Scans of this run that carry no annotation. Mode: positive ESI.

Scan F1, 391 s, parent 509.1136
strong (>30%): 149.095 347.074
medium (5-30%): 97.027 144.102 145.047 167.106 177.050 178.049 205.086 293.137 311.152 348.074
weak (<5%): 168.116

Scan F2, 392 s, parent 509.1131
strong (>30%): 347.075
medium (5-30%): 85.026 133.065 149.096 150.099 167.105 177.056 179.071 181.050 293.141 311.139 348.082
weak (<5%): 70.075 87.042 144.099 168.108 312.158 349.119

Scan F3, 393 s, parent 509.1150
strong (>30%): 347.077
medium (5-30%): 85.029 97.028 145.048 149.098 177.054 179.087 293.132 311.203 348.076
weak (<5%): 121.099 150.100 167.115 292.134 311.157 313.149 349.086

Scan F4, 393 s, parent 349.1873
strong (>30%): 135.080
medium (5-30%): 71.049 91.053 107.047 107.085 109.067 117.070 119.086 133.069 136.083 149.096 151.074 165.090 187.109 195.101 227.104 285.186 313.180

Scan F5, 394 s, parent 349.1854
strong (>30%): 135.081
medium (5-30%): 107.085 121.064 121.104 125.059 131.085 136.082 137.095 151.076 159.117 161.097 177.126 187.114 205.123 227.111 285.187 295.167 313.180

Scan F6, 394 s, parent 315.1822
strong (>30%): 119.085
medium (5-30%): 105.069 120.091 135.083 183.113 184.120 185.125 193.097 211.114 295.166
weak (<5%): 143.088 151.073 159.121 169.112 175.107 181.102 198.114 297.205

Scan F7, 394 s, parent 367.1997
strong (>30%): 135.081
medium (5-30%): 71.050 81.070 105.070 107.084 119.083 121.101 125.056 137.094 151.074 165.094 169.093 177.090 187.110 205.133 285.188 313.176 331.185

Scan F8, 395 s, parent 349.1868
strong (>30%): 135.080
medium (5-30%): 93.068 107.086 119.088 121.100 123.082 136.082 151.076 153.089 159.116 165.093 177.127 187.110 199.114 205.120 209.096 227.107 285.187

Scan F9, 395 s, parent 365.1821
strong (>30%): 135.081
medium (5-30%): 93.071 105.071 107.083 109.066 133.064 136.082 151.075 159.088 161.097 173.097 187.105 199.110 283.162 311.161 313.187 329.168 331.193

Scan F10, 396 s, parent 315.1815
strong (>30%): 119.086
medium (5-30%): 91.053 105.072 120.093 157.098 193.094 211.107 225.127
weak (<5%): 93.078 106.071 117.069 143.085 145.104 153.118 183.116 207.121 297.216 302.036

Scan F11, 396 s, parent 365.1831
strong (>30%): 135.081 151.075
medium (5-30%): 71.051 107.049 107.086 109.063 119.085 123.079 136.084 161.096 165.094 169.090 177.091 205.117 257.185 265.153 303.190 313.183

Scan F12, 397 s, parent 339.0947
strong (>30%): 177.055
medium (5-30%): 81.033 145.030 146.035 178.057
weak (<5%): 81.072 85.029 97.027 99.044 113.056 117.033 165.080 179.062 195.061

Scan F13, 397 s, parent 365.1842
strong (>30%): 135.080
medium (5-30%): 93.069 105.070 107.085 123.079 133.066 136.085 151.075 161.097 169.093 173.094 177.088 205.119 211.115 283.169 311.159 313.176 331.186

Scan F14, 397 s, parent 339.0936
strong (>30%): 145.028 177.055
medium (5-30%): 69.031 178.058
weak (<5%): 81.032 85.026 97.026 117.032 146.032 149.060 195.061

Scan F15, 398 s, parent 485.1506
strong (>30%): 177.055
medium (5-30%): 71.047 85.029 111.043 129.054 147.063 178.063 339.104
weak (<5%): 83.045 86.031 127.039 145.028 195.061 207.064 287.089 321.104 323.107 340.114

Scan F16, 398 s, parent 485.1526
strong (>30%): 85.029 177.055
medium (5-30%): 71.050 129.056 145.026 147.065 178.058 339.107 340.111
weak (<5%): 99.047 127.042 130.056 137.055 179.064 195.062 207.063 261.103 339.174

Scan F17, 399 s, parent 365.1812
strong (>30%): 135.081 151.077
medium (5-30%): 93.075 107.084 109.029 119.085 136.087 137.103 138.097 159.079 159.116 161.096 165.094 191.097 195.102 239.100 283.165 313.177

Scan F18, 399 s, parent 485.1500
strong (>30%): 85.028 177.054
medium (5-30%): 71.049 129.054 145.030 147.066 178.060 339.109
weak (<5%): 47.013 72.050 86.033 137.056 163.076 179.074 195.061 287.095 321.104 340.111

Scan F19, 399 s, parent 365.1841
strong (>30%): 135.082 151.076
medium (5-30%): 95.086 105.071 107.085 109.066 136.086 159.078 169.084 177.089 179.068 195.103 239.105 257.109 269.139 283.167 311.163 329.171

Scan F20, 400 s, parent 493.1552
strong (>30%): 177.055
medium (5-30%): 178.059 339.109 340.110
weak (<5%): 145.028

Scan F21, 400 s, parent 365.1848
strong (>30%): 135.081 151.075
medium (5-30%): 71.048 93.070 105.074 119.088 121.098 136.086 159.084 169.095 173.098 177.087 195.102 203.106 211.111 257.122 311.166 329.179

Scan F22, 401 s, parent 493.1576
strong (>30%): 177.055
medium (5-30%): 178.057 339.108 340.108
weak (<5%): 97.031 145.029 195.067 321.099

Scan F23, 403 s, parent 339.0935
strong (>30%): 177.054
medium (5-30%): 145.028 178.058
weak (<5%): 85.031 97.030 117.032 146.032 149.057

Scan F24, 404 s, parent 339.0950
strong (>30%): 145.028 177.055
medium (5-30%): 97.027 178.059
weak (<5%): 69.032 117.036 149.059 195.069

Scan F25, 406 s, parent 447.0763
strong (>30%): 271.062
medium (5-30%): 177.055 215.063 272.062
weak (<5%): 81.034 83.050 367.249

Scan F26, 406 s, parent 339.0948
strong (>30%): 177.055
medium (5-30%): 97.029 145.028 178.058
weak (<5%): 69.032 85.029 117.033 146.034 149.058 179.062 195.064

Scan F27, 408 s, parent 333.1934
strong (>30%): 119.086
medium (5-30%): 71.046 91.058 93.068 95.087 97.064 107.091 120.087 133.065 133.103 135.081 145.031 145.102 157.105 159.112 171.114 177.131 183.112

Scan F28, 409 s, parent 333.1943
strong (>30%): 119.086
medium (5-30%): 91.056 93.070 95.085 105.069 117.075 120.090 121.066 135.082 137.050 137.101 141.098 159.154 161.093 183.111 199.159 211.113 229.139

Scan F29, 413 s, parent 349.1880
strong (>30%): 107.086 119.087 121.101 135.080 151.077 153.092 159.118 161.096 165.091 177.093 179.105 187.111 205.123 227.107 313.179
medium (5-30%): 97.063 133.062 295.167

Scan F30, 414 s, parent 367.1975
strong (>30%): 107.084 119.086 135.081 151.075 165.092 313.182
medium (5-30%): 109.100 123.080 125.062 137.097 149.098 153.091 159.080 205.124 227.107 229.121 285.184 331.189

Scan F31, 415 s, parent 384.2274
strong (>30%): 119.086
medium (5-30%): 107.085 120.090 125.060 135.081 151.077 161.095 169.085 177.091 195.097 295.169 312.161 313.187 331.183
weak (<5%): 109.033 109.061 165.086 267.174

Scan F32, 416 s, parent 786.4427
strong (>30%): 349.201 367.208 368.215 402.248
medium (5-30%): 313.192 350.207 350.258 365.192 366.201 384.235 385.222 400.235 401.242 403.256
weak (<5%): 129.118 369.228 535.959

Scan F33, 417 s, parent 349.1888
strong (>30%): 119.085 135.081 151.076 153.090 165.091 177.089 187.114 205.120 227.107 313.181
medium (5-30%): 107.084 133.064 137.096 159.116 177.127 199.110 271.161 295.171

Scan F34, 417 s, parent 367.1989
strong (>30%): 119.085 123.079 135.080 151.074 159.083 165.090 295.170 313.179 331.190
medium (5-30%): 93.072 107.086 109.064 153.092 173.097 205.121 227.104 285.184 349.200

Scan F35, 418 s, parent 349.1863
strong (>30%): 119.085 135.081 151.077 153.092 165.091 177.092 187.111 205.122 227.106 313.180
medium (5-30%): 107.086 109.063 121.065 133.066 137.095 159.116 177.126 295.169

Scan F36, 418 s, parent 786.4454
strong (>30%): 349.202 367.209
medium (5-30%): 331.195 332.193 350.207 365.201 366.201 368.209 369.209 383.216 384.245 385.240 400.243 402.257 403.247
weak (<5%): 105.071 145.064 365.334

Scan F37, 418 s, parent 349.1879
strong (>30%): 119.086 133.064 135.080 151.075 153.092 159.118 165.092 177.090 177.124 187.111 191.104 205.121 227.106 313.181
medium (5-30%): 95.049 137.097 159.080 285.188

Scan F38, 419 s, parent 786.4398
strong (>30%): 349.202 367.213
medium (5-30%): 177.054 313.185 331.186 350.216 365.189 366.201 366.262 367.341 368.215 368.270 384.247 384.308 385.217 400.226 402.259 403.255

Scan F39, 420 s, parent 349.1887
strong (>30%): 119.086 135.082 151.074 153.091 159.084 159.116 165.091 177.089 205.128 227.103 313.181
medium (5-30%): 107.085 121.064 133.066 147.078 177.116 187.114 209.096

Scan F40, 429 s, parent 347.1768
strong (>30%): 119.086 121.064 135.080 147.079 151.077
medium (5-30%): 71.048 93.069 105.066 107.086 121.099 133.064 149.092 159.119 165.089 175.106 199.113 209.092 213.123

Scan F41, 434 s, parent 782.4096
strong (>30%): 365.194 400.234
medium (5-30%): 347.185 349.209 366.204 367.214 383.200 384.268 385.255 401.239 402.243 419.110 420.241
weak (<5%): 780.349

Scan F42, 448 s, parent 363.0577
strong (>30%): 109.027 151.077 169.087 330.043 347.040 348.047
medium (5-30%): 81.067 93.068 107.084 123.084 133.064 135.079 161.094 165.091 175.071 327.156 331.036 333.028

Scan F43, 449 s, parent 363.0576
strong (>30%): 109.028 151.075 169.085 330.038 347.041 348.047
medium (5-30%): 81.069 93.069 107.084 109.065 121.068 123.080 135.081 159.078 163.078 165.090 179.065 331.036

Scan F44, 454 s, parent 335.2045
strong (>30%): 121.100
medium (5-30%): 69.073 93.068 105.073 119.084 135.082 139.074 145.100 151.072 159.115 165.087 187.109 195.111 199.110 203.110 203.141 205.119 317.173

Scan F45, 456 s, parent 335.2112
strong (>30%): 121.100
medium (5-30%): 93.069 99.083 105.068 111.052 118.102 122.108 143.079 146.124 151.077 151.111 157.106 159.086 159.117 213.139 271.206 273.139 282.194

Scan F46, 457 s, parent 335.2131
strong (>30%): 121.101
medium (5-30%): 71.051 81.069 91.054 93.071 105.073 119.085 122.102 135.081 137.054 143.088 147.123 157.103 159.115 161.093 183.121 213.124 271.205

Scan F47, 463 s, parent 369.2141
strong (>30%): 81.069 107.087 109.065 139.112 167.109 299.161
medium (5-30%): 93.069 119.084 121.104 145.100 201.129 219.139 287.205 289.181 297.184 315.186 317.174 333.204

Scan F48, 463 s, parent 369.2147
strong (>30%): 81.069 107.084 109.063 119.084 139.112 167.108
medium (5-30%): 121.100 135.082 168.108 173.096 189.125 201.127 205.124 211.112 287.205 289.197 299.165 333.205

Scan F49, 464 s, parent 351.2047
strong (>30%): 119.086
medium (5-30%): 81.069 105.070 107.087 109.064 111.079 120.090 121.101 125.094 135.080 137.061 137.096 149.096 151.078 161.094 173.054 205.129 269.190

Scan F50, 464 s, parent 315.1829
strong (>30%): 119.086
medium (5-30%): 95.087 103.048 105.068 117.068 120.093 121.100 131.084 135.082 137.068 145.099 157.125 161.100 161.131 183.111 184.119 211.113 229.116

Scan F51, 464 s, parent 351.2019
strong (>30%): 119.085
medium (5-30%): 81.068 107.084 109.066 120.090 121.067 121.103 135.079 151.076 163.079 165.099 175.107 183.109 201.125 207.131 211.107 221.115 297.184

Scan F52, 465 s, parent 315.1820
strong (>30%): 119.085
medium (5-30%): 91.053 105.066 117.068 120.088 121.065 145.103 151.074 155.084 157.104 183.113 193.099 211.107
weak (<5%): 121.097 135.081 143.083 194.152 297.190

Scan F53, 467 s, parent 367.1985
strong (>30%): 109.064 119.085 137.093 165.092 205.124
medium (5-30%): 81.071 107.084 109.100 121.102 135.082 145.102 147.081 151.073 153.092 177.122 187.112 285.182 313.175

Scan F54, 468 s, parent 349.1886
strong (>30%): 119.086
medium (5-30%): 93.070 95.083 107.085 109.099 121.063 121.102 131.082 135.080 137.093 151.071 159.118 177.092 199.110 211.111
weak (<5%): 120.087 147.083 177.121

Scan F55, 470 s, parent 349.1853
strong (>30%): 119.086
medium (5-30%): 81.070 91.052 93.068 95.089 107.087 109.102 121.101 135.080 137.098 151.077 159.117 161.096 165.090 175.112 183.118 211.109 285.177

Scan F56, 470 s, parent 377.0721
strong (>30%): 119.085 347.036 362.060
medium (5-30%): 93.086 105.066 121.071 127.066 135.079 159.109 197.129 211.116 225.126 316.068 344.055 345.050 348.136 363.066 364.068

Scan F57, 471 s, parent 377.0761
strong (>30%): 119.086 347.040 362.064
medium (5-30%): 81.069 120.091 165.091 275.057 288.058 297.185 315.157 316.068 344.051 348.037 363.075

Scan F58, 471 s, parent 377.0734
strong (>30%): 347.038 362.063
medium (5-30%): 99.086 119.084 125.095 131.090 135.079 163.106 179.069 193.083 217.132 316.062 344.048 348.023 362.150 363.062 363.200 364.058

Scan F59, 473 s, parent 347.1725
strong (>30%): 93.071 135.080 151.073
medium (5-30%): 105.067 107.085 119.082 121.099 149.059 149.094 161.095 165.092 167.104 169.085 173.096 177.087 203.104 329.170 330.169

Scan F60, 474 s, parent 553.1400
strong (>30%): 391.101
medium (5-30%): 149.097 167.106 311.145 329.163 392.106
weak (<5%): 81.069 227.124 293.139 393.112

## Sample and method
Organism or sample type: Eremophila foliosissima
MS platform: micrOTOF-Q II
Preparation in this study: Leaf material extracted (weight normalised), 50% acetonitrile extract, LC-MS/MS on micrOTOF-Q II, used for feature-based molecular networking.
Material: leaf extract
Setting: eremean
Phylogenetic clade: h12
Study: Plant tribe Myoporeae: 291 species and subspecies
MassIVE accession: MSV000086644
